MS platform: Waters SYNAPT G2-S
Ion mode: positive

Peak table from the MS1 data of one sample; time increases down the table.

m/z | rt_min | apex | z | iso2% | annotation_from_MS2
773.075 | 8.44 | 2.2e5 | - | - |
126.022 | 8.44 | 1.6e5 | 1 | 5 |
775.072 | 8.44 | 6.5e4 | - | - |
108.012 | 8.44 | 2.6e4 | - | - |
398.031 | 8.44 | 1.4e4 | - | - |
523.045 | 8.44 | 9.9e3 | - | - |
148.097 | 8.52 | 5.2e4 | - | - | C6H14NO3+
402.126 | 8.52 | 2.2e4 | 1 | - |
130.087 | 8.52 | 1.7e4 | - | - |
758.567 | 8.52 | 1.5e4 | 1 | - |
188.139 | 8.52 | 1.5e4 | - | - |
276.144 | 8.52 | 1.1e4 | - | - |
760.581 | 8.52 | 9.7e3 | 1 | 14 |
806.567 | 8.52 | 7.1e3 | 1 | - |
796.904 | 8.52 | 7.0e3 | 2 | - |
136.062 | 8.58 | 7.5e4 | - | - |
110.072 | 8.58 | 5.4e4 | - | - |
156.077 | 8.58 | 2.5e4 | - | - |
191.139 | 8.58 | 1.9e4 | 1 | - |
144.066 | 8.58 | 1.4e4 | - | - |
255.094 | 8.58 | 1.4e4 | - | - |
782.565 | 8.58 | 7.8e3 | 1 | - |
248.150 | 8.67 | 4.0e6 | 1 | 1 |
189.076 | 8.67 | 1.7e5 | - | - |
103.039 | 8.67 | 3.0e4 | - | - |
348.170 | 8.67 | 2.7e4 | - | - |
145.050 | 8.67 | 2.3e4 | - | - |
144.102 | 8.67 | 1.4e4 | - | - |
408.233 | 8.67 | 7.4e3 | 1 | - |
203.053 | 8.73 | 7.1e4 | - | - |
379.120 | 8.73 | 4.5e4 | - | - |
395.094 | 8.73 | 3.5e4 | - | - |
282.154 | 8.73 | 1.2e4 | - | - |
291.070 | 8.73 | 1.0e4 | - | - |
780.549 | 8.73 | 9.2e3 | 1 | - |
407.075 | 8.73 | 9.1e3 | - | - |
391.101 | 8.73 | 8.7e3 | - | - |
220.118 | 8.73 | 7.1e3 | - | - |
202.069 | 8.81 | 6.5e4 | - | - |
380.095 | 8.81 | 5.8e4 | - | - |
307.043 | 8.81 | 3.0e4 | 1 | 10 |
364.121 | 8.81 | 2.7e4 | - | - |
143.032 | 8.81 | 2.5e4 | - | - |
796.522 | 8.81 | 2.0e4 | 1 | - |
798.534 | 8.81 | 1.3e4 | - | - |
162.113 | 8.81 | 1.1e4 | - | - |
844.524 | 8.81 | 9.1e3 | 1 | - |
820.522 | 8.81 | 8.0e3 | 1 | - |
156.042 | 8.81 | 7.0e3 | - | - |
204.134 | 8.87 | 2.6e5 | 1 | - |
757.407 | 8.87 | 6.1e4 | - | - |
216.098 | 8.87 | 2.6e4 | - | - |
158.129 | 8.87 | 1.8e4 | - | - |
241.155 | 8.87 | 1.5e4 | 1 | - |
260.197 | 8.87 | 1.3e4 | 1 | - |
157.097 | 8.87 | 1.1e4 | - | - |
192.123 | 8.87 | 1.1e4 | - | - |
350.228 | 8.87 | 1.1e4 | - | - |
516.313 | 8.93 | 4.5e4 | - | - |
484.173 | 8.93 | 1.6e4 | - | - |
118.087 | 8.93 | 1.4e4 | - | - |
186.106 | 9.02 | 2.4e6 | 1 | 3 |
230.096 | 9.02 | 1.2e6 | 1 | 4 | C9H16N3O2S+
457.168 | 9.02 | 4.4e5 | 1 | - |
127.033 | 9.02 | 3.8e5 | 1 | 3 |
268.052 | 9.02 | 3.1e5 | 1 | 10 |
495.123 | 9.02 | 3.1e5 | 1 | - |
479.150 | 9.02 | 1.1e5 | - | - |
184.091 | 9.02 | 9.2e4 | - | - |
252.078 | 9.02 | 6.9e4 | - | - |
164.989 | 9.02 | 5.1e4 | - | - |
310.115 | 9.02 | 3.4e4 | 1 | - |
326.110 | 9.02 | 3.1e4 | - | - |
398.095 | 9.02 | 3.0e4 | 1 | 10 |
436.050 | 9.02 | 2.4e4 | - | - |
180.983 | 9.02 | 2.2e4 | - | - |
224.062 | 9.02 | 1.7e4 | - | - |
392.060 | 9.02 | 1.5e4 | - | - |
354.105 | 9.02 | 1.4e4 | - | - |
245.107 | 9.02 | 1.4e4 | - | - |
408.055 | 9.02 | 1.3e4 | 1 | - |
413.178 | 9.02 | 1.1e4 | - | - |
208.978 | 9.02 | 9.1e3 | - | - |
282.067 | 9.02 | 8.9e3 | - | - |
176.128 | 9.08 | 9.8e4 | - | - |
185.098 | 9.08 | 6.6e4 | - | - |
245.161 | 9.08 | 5.1e4 | - | - |
229.088 | 9.08 | 3.4e4 | - | - |
244.075 | 9.08 | 1.5e4 | 1 | - |
126.024 | 9.08 | 8.1e3 | - | - |
160.097 | 9.16 | 1.9e5 | - | - |
100.076 | 9.16 | 2.3e4 | - | - |
758.219 | 9.16 | 1.6e4 | 1 | 56 |
832.238 | 9.16 | 1.4e4 | 1 | 68 |
684.201 | 9.16 | 8.3e3 | 1 | 57 |
306.007 | 9.22 | 1.4e4 | - | - |
417.245 | 9.31 | 7.6e4 | - | - |
283.062 | 9.31 | 2.9e4 | - | - |
796.523 | 9.31 | 1.8e4 | 1 | - |
798.536 | 9.31 | 1.3e4 | 1 | 10 |
143.082 | 9.31 | 9.4e3 | - | - |
844.523 | 9.31 | 8.9e3 | 1 | - |
195.994 | 9.31 | 7.6e3 | - | - |
203.139 | 9.37 | 8.2e4 | 1 | - |
510.194 | 9.37 | 1.9e4 | - | - |
241.095 | 9.37 | 8.0e3 | - | - |
548.149 | 9.43 | 8.9e3 | - | - |
363.986 | 9.51 | 2.1e5 | - | - |
270.064 | 9.51 | 1.4e4 | - | - |
290.009 | 9.51 | 1.3e4 | - | - |
252.053 | 9.51 | 1.1e4 | - | - |
590.610 | 9.51 | 7.4e3 | - | - |
454.697 | 9.51 | 7.3e3 | - | - |
126.022 | 9.51 | 7.0e3 | - | - |
326.030 | 9.51 | 6.8e3 | - | - |
195.977 | 9.57 | 5.8e4 | - | - |
314.787 | 9.57 | 2.5e4 | - | - |
412.763 | 9.57 | 1.9e4 | - | - |
452.698 | 9.57 | 1.4e4 | - | - |
370.753 | 9.57 | 1.3e4 | - | - |
510.740 | 9.57 | 1.2e4 | - | - |
330.818 | 9.57 | 1.2e4 | - | - |
608.717 | 9.57 | 1.1e4 | - | - |
806.668 | 9.57 | 1.0e4 | - | - |
666.758 | 9.57 | 1.0e4 | - | - |
414.762 | 9.57 | 8.7e3 | - | - |
316.785 | 9.57 | 8.3e3 | - | - |
566.706 | 9.57 | 8.0e3 | - | - |
667.757 | 9.57 | 7.8e3 | - | - |
610.714 | 9.57 | 7.8e3 | - | - |
428.795 | 9.57 | 7.7e3 | - | - |
526.772 | 9.57 | 7.5e3 | - | - |
762.659 | 9.57 | 7.5e3 | - | - |
468.730 | 9.57 | 7.4e3 | - | - |
550.675 | 9.57 | 7.3e3 | - | - |
706.695 | 9.57 | 7.2e3 | - | - |
512.738 | 9.57 | 7.0e3 | - | - |
746.630 | 9.57 | 7.0e3 | - | - |
846.604 | 9.57 | 6.9e3 | - | - |
176.876 | 9.65 | 1.2e6 | 1 | 19 |
136.941 | 9.65 | 8.5e4 | - | - |
234.917 | 9.65 | 4.0e4 | - | - |
332.894 | 9.65 | 3.1e4 | - | - |
372.829 | 9.65 | 3.0e4 | - | - |
470.805 | 9.65 | 1.7e4 | - | - |
180.872 | 9.65 | 1.3e4 | - | - |
138.939 | 9.65 | 1.1e4 | - | - |
374.827 | 9.65 | 1.1e4 | - | - |
290.883 | 9.65 | 8.1e3 | - | - |
570.781 | 9.65 | 7.6e3 | - | - |
165.967 | 9.71 | 2.2e5 | - | - |
469.095 | 9.80 | 1.9e5 | 1 | 9 |
507.051 | 9.80 | 4.7e4 | 1 | 14 |
137.046 | 9.80 | 1.7e4 | - | - |
162.113 | 9.86 | 1.9e6 | 1 | 1 | C7H16NO3+
103.039 | 9.86 | 1.2e5 | 1 | - |
200.068 | 9.86 | 9.3e4 | - | - |
102.092 | 9.86 | 3.1e4 | - | - |
132.077 | 9.92 | 7.8e4 | - | - |
118.087 | 10.00 | 1.4e4 | - | - |
189.123 | 10.00 | 1.4e4 | - | - |
302.159 | 10.00 | 1.0e4 | - | - |
184.094 | 10.00 | 7.0e3 | - | - |
333.086 | 10.06 | 3.8e4 | - | - |
190.144 | 10.06 | 2.7e4 | - | - |
371.041 | 10.06 | 1.5e4 | - | - |
178.107 | 10.06 | 8.2e3 | - | - |
360.200 | 10.14 | 1.4e4 | - | - |
304.175 | 10.20 | 5.7e5 | - | - |
348.070 | 10.20 | 7.8e4 | - | - |
385.128 | 10.28 | 3.4e5 | 1 | - | C14H21N6O5S+
136.062 | 10.28 | 1.3e5 | 1 | - |
250.074 | 10.28 | 8.2e4 | - | - |
130.050 | 10.28 | 8.1e4 | 1 | - |
134.027 | 10.28 | 5.5e4 | - | - |
236.079 | 10.28 | 5.3e4 | - | - |
556.217 | 10.28 | 4.9e4 | - | - |
266.123 | 10.28 | 2.7e4 | - | - |
400.093 | 10.28 | 2.6e4 | - | - |
796.522 | 10.28 | 9.8e3 | 1 | - |
110.072 | 10.35 | 1.5e5 | 1 | - |
229.155 | 10.35 | 1.2e5 | 1 | - | C11H21N2O3+
422.105 | 10.35 | 8.3e4 | 1 | 7 |
276.144 | 10.35 | 7.9e4 | - | - |
156.077 | 10.35 | 7.7e4 | - | - |
304.197 | 10.35 | 1.1e4 | - | - |
279.685 | 10.35 | 9.5e3 | 2 | - |
236.149 | 10.35 | 7.4e3 | - | - |
334.186 | 10.41 | 1.2e6 | - | - |
588.189 | 10.41 | 1.8e5 | 1 | 11 |
359.203 | 10.41 | 1.6e5 | - | - | C14H27N6O5+
288.144 | 10.41 | 3.0e4 | - | - |
459.147 | 10.41 | 2.2e4 | - | - |
244.075 | 10.41 | 1.3e4 | - | - |
203.139 | 10.41 | 9.3e3 | - | - |
328.090 | 10.49 | 3.5e5 | - | - |
290.134 | 10.49 | 2.7e5 | - | - |
161.092 | 10.49 | 2.1e5 | - | - |
332.170 | 10.49 | 1.2e5 | 1 | - |
215.102 | 10.49 | 1.1e5 | - | - |
248.113 | 10.49 | 9.4e4 | - | - |
366.046 | 10.49 | 9.1e4 | - | - |
104.107 | 10.49 | 2.9e4 | - | - |
296.065 | 10.49 | 2.8e4 | - | - |
350.073 | 10.49 | 1.5e4 | - | - |
555.232 | 10.49 | 9.4e3 | - | - |
290.159 | 10.55 | 2.1e6 | 1 | - |
146.118 | 10.55 | 1.6e5 | - | - |
213.076 | 10.55 | 7.8e4 | - | - |
347.084 | 10.55 | 1.1e4 | - | - |
511.296 | 10.55 | 8.8e3 | 2 | - |
288.228 | 10.63 | 2.6e4 | - | - |
176.128 | 10.63 | 1.7e4 | - | - |
276.144 | 10.70 | 1.1e6 | 1 | - |
684.201 | 10.70 | 8.2e3 | 1 | - |
160.134 | 10.78 | 8.4e5 | 1 | - |
334.186 | 10.78 | 4.8e5 | 1 | - |
101.060 | 10.78 | 8.4e4 | - | - |
376.196 | 10.78 | 1.5e4 | - | - |
758.219 | 10.78 | 1.3e4 | 1 | 60 |
832.238 | 10.78 | 1.0e4 | 1 | 67 |
296.066 | 10.84 | 3.6e5 | - | - |
560.078 | 10.84 | 2.8e5 | - | - | C15H24N5O14P2+
598.033 | 10.84 | 7.7e4 | - | - |
236.992 | 10.84 | 5.9e4 | - | - |
298.065 | 10.84 | 2.3e4 | - | - |
295.093 | 10.84 | 1.2e4 | - | - |
846.448 | 10.84 | 1.0e4 | - | - |
578.302 | 10.84 | 7.8e3 | - | - |
258.110 | 10.90 | 3.1e6 | 1 | - | C8H21NO6P+
104.108 | 10.90 | 1.5e6 | 1 | - |
184.073 | 10.90 | 1.4e5 | - | - | C5H15NO4P+
442.964 | 10.90 | 7.2e4 | - | - |
144.066 | 10.90 | 5.8e4 | - | - |
231.097 | 10.90 | 1.9e4 | - | - |
162.076 | 10.90 | 1.4e4 | - | - |
306.154 | 10.98 | 1.3e6 | - | - |
381.079 | 10.98 | 2.7e5 | 1 | 9 |
524.056 | 10.98 | 5.2e4 | - | - |
145.050 | 10.98 | 3.9e4 | - | - |
324.128 | 10.98 | 2.0e4 | - | - |
428.036 | 10.98 | 1.9e4 | - | - |
342.137 | 10.98 | 1.9e4 | - | - |
159.077 | 10.98 | 1.6e4 | - | - |
758.567 | 10.98 | 1.4e4 | 1 | - |
163.061 | 10.98 | 8.4e3 | - | - |
760.581 | 10.98 | 7.4e3 | 1 | - |
350.181 | 11.05 | 3.5e5 | - | - |
369.213 | 11.05 | 6.0e4 | 1 | - |
357.212 | 11.05 | 5.1e4 | 1 | - | C16H29N4O5+
130.050 | 11.05 | 1.4e4 | - | - |
344.146 | 11.13 | 7.6e4 | - | - |
189.160 | 11.13 | 5.7e4 | 1 | - |
328.113 | 11.13 | 1.0e4 | - | - |
261.144 | 11.19 | 2.4e6 | - | - | C11H21N2O5+
348.070 | 11.19 | 1.7e6 | - | - |
370.052 | 11.19 | 7.0e5 | - | - | C10H14N5NaO7P+
136.062 | 11.19 | 7.0e5 | - | - | C5H6N5+
365.105 | 11.19 | 4.7e5 | 1 | 4 |
234.998 | 11.19 | 2.6e4 | - | - |
250.093 | 11.19 | 1.8e4 | - | - |
426.990 | 11.27 | 4.6e4 | - | - |
631.147 | 11.27 | 3.8e4 | - | - |
615.174 | 11.27 | 2.7e4 | - | - |
124.938 | 11.27 | 9.7e3 | - | - |
164.930 | 11.34 | 1.1e5 | - | - |
186.912 | 11.34 | 7.1e4 | - | - |
260.171 | 11.34 | 5.8e4 | - | - |
305.084 | 11.34 | 7.2e3 | - | - |
128.954 | 11.40 | 2.6e5 | - | - |
316.920 | 11.40 | 7.8e4 | - | - |
274.910 | 11.40 | 5.3e4 | - | - |
234.917 | 11.40 | 4.3e4 | - | - |
340.881 | 11.40 | 4.2e4 | - | - |
104.993 | 11.40 | 3.9e4 | - | - |
446.845 | 11.40 | 3.5e4 | - | - |
380.874 | 11.40 | 2.8e4 | - | - |
186.995 | 11.40 | 2.7e4 | - | - |
292.959 | 11.40 | 2.7e4 | - | - |
552.809 | 11.40 | 2.6e4 | - | - |
356.913 | 11.40 | 2.5e4 | - | - |
422.884 | 11.40 | 2.3e4 | - | - |
462.876 | 11.40 | 1.9e4 | - | - |
398.923 | 11.40 | 1.9e4 | - | - |
438.915 | 11.40 | 1.9e4 | - | - |
250.949 | 11.40 | 1.7e4 | - | - |
528.848 | 11.40 | 1.6e4 | - | - |
504.887 | 11.40 | 1.6e4 | - | - |
592.801 | 11.40 | 1.3e4 | - | - |
480.925 | 11.40 | 1.2e4 | - | - |
144.928 | 11.40 | 9.6e3 | - | - |
314.902 | 11.40 | 8.8e3 | - | - |
268.914 | 11.48 | 1.2e4 | - | - |
206.940 | 11.48 | 1.2e4 | - | - |
226.904 | 11.48 | 7.0e3 | - | - |
274.990 | 11.54 | 4.8e4 | - | - |
256.979 | 11.54 | 3.8e4 | - | - |
142.948 | 11.54 | 3.0e4 | - | - |
234.998 | 11.62 | 4.0e4 | - | - |
354.139 | 11.62 | 1.0e4 | - | - |
120.966 | 11.62 | 8.4e3 | - | - |
364.120 | 11.69 | 7.3e4 | 1 | - |
380.094 | 11.69 | 4.2e4 | 1 | - |
191.077 | 11.69 | 2.5e4 | - | - |
428.036 | 11.77 | 1.3e5 | 1 | - |
450.018 | 11.77 | 6.1e4 | - | - |
484.275 | 11.77 | 5.1e4 | 1 | - |
242.642 | 11.77 | 1.6e4 | 2 | - |
253.008 | 11.77 | 1.3e4 | - | - |
177.123 | 11.77 | 7.2e3 | - | - |
259.129 | 11.83 | 6.3e4 | - | - |
277.139 | 11.83 | 6.1e4 | - | - |
213.123 | 11.83 | 5.3e4 | - | - |
130.087 | 11.83 | 3.8e4 | 1 | - |
594.298 | 11.83 | 1.6e4 | - | - |
301.152 | 11.83 | 1.1e4 | - | - |
283.019 | 11.89 | 1.1e5 | - | - |
346.040 | 11.89 | 7.2e4 | 1 | - |
342.139 | 11.89 | 5.7e4 | - | - |
112.051 | 11.89 | 5.1e4 | - | - |
184.073 | 11.89 | 5.0e4 | - | - |
265.008 | 11.89 | 3.2e4 | - | - |
305.000 | 11.89 | 1.6e4 | - | - |
246.079 | 11.89 | 8.8e3 | - | - |
457.168 | 11.98 | 9.6e4 | - | - |
130.050 | 11.98 | 4.9e4 | - | - |
702.126 | 11.98 | 2.3e4 | - | - |
758.565 | 11.98 | 7.8e3 | 1 | - |
305.145 | 12.04 | 7.5e4 | - | - |
317.192 | 12.04 | 1.2e4 | - | - |
158.951 | 12.04 | 8.6e3 | - | - |
277.102 | 12.12 | 2.4e4 | - | - |
239.150 | 12.19 | 6.4e4 | - | - |
422.223 | 12.19 | 1.3e4 | - | - |
428.036 | 12.27 | 1.7e5 | 1 | - |
136.062 | 12.27 | 3.4e4 | - | - |
450.018 | 12.27 | 2.1e4 | - | - |
180.077 | 12.27 | 1.4e4 | - | - |
508.002 | 12.33 | 1.6e5 | 1 | - |
283.019 | 12.33 | 1.4e5 | - | - |
664.783 | 12.33 | 4.1e4 | 2 | - |
529.983 | 12.33 | 3.7e4 | - | - |
410.025 | 12.33 | 1.6e4 | - | - |
298.992 | 12.33 | 1.3e4 | - | - |
127.039 | 12.33 | 1.0e4 | - | - |
427.094 | 12.39 | 1.6e4 | - | - |
348.070 | 12.48 | 4.9e4 | - | - |
848.398 | 12.48 | 1.4e4 | 1 | - |
657.120 | 12.48 | 7.6e3 | - | - |
613.159 | 12.54 | 7.7e6 | 1 | 18 |
484.116 | 12.54 | 1.9e6 | 1 | 10 |
355.074 | 12.54 | 8.7e5 | 1 | - |
635.140 | 12.54 | 4.1e5 | 1 | 10 |
538.126 | 12.54 | 3.1e5 | - | - |
651.114 | 12.54 | 2.6e5 | 1 | 17 |
595.148 | 12.54 | 2.6e5 | - | - |
130.050 | 12.54 | 2.3e5 | - | - |
307.083 | 12.54 | 2.2e5 | - | - |
409.084 | 12.54 | 2.1e5 | - | - |
231.044 | 12.54 | 1.6e5 | - | - |
308.089 | 12.54 | 1.1e5 | - | - |
243.043 | 12.54 | 4.1e4 | - | - |
550.126 | 12.54 | 4.0e4 | 1 | - |
177.033 | 12.54 | 3.2e4 | - | - |
179.049 | 12.54 | 2.7e4 | - | - |
421.084 | 12.54 | 2.4e4 | - | - |
527.157 | 12.62 | 1.4e6 | 1 | 4 |
543.131 | 12.62 | 8.4e5 | 1 | 9 |
526.173 | 12.62 | 1.8e4 | - | - |
486.180 | 12.62 | 1.6e4 | - | - |
542.146 | 12.62 | 1.3e4 | - | - |
504.191 | 12.62 | 1.2e4 | - | - |
303.177 | 12.62 | 7.7e3 | - | - |
180.088 | 12.68 | 2.0e4 | - | - |
848.187 | 12.83 | 7.4e3 | - | - |
232.037 | 12.89 | 1.8e4 | - | - |
329.192 | 12.89 | 9.1e3 | - | - |
151.087 | 12.89 | 9.0e3 | - | - |
335.134 | 12.89 | 8.8e3 | - | - |
249.063 | 12.89 | 7.3e3 | - | - |
431.235 | 12.98 | 1.5e4 | - | - |
184.074 | 13.04 | 4.1e6 | - | - | C5H15NO4P+
104.107 | 13.04 | 2.4e5 | - | - |
262.051 | 13.04 | 4.7e4 | - | - |
272.089 | 13.12 | 1.3e4 | - | - |
250.093 | 13.18 | 3.4e4 | - | - |
399.143 | 13.18 | 1.7e4 | - | - | C15H23N6O5S+
812.412 | 13.26 | 1.4e4 | - | - |
758.570 | 13.47 | 1.2e4 | - | - |
328.695 | 13.53 | 1.6e4 | - | - |
746.209 | 13.76 | 3.1e4 | 1 | - |
730.236 | 13.76 | 1.2e4 | - | - |
704.199 | 13.82 | 3.4e4 | - | - |
239.113 | 13.82 | 1.9e4 | - | - |
298.187 | 13.82 | 1.8e4 | - | - |
666.243 | 13.82 | 1.4e4 | - | - |
842.106 | 13.82 | 8.7e3 | - | - |
842.056 | 13.82 | 8.7e3 | 2 | - |
801.868 | 13.82 | 7.9e3 | - | - |
839.451 | 13.89 | 3.6e4 | - | - |
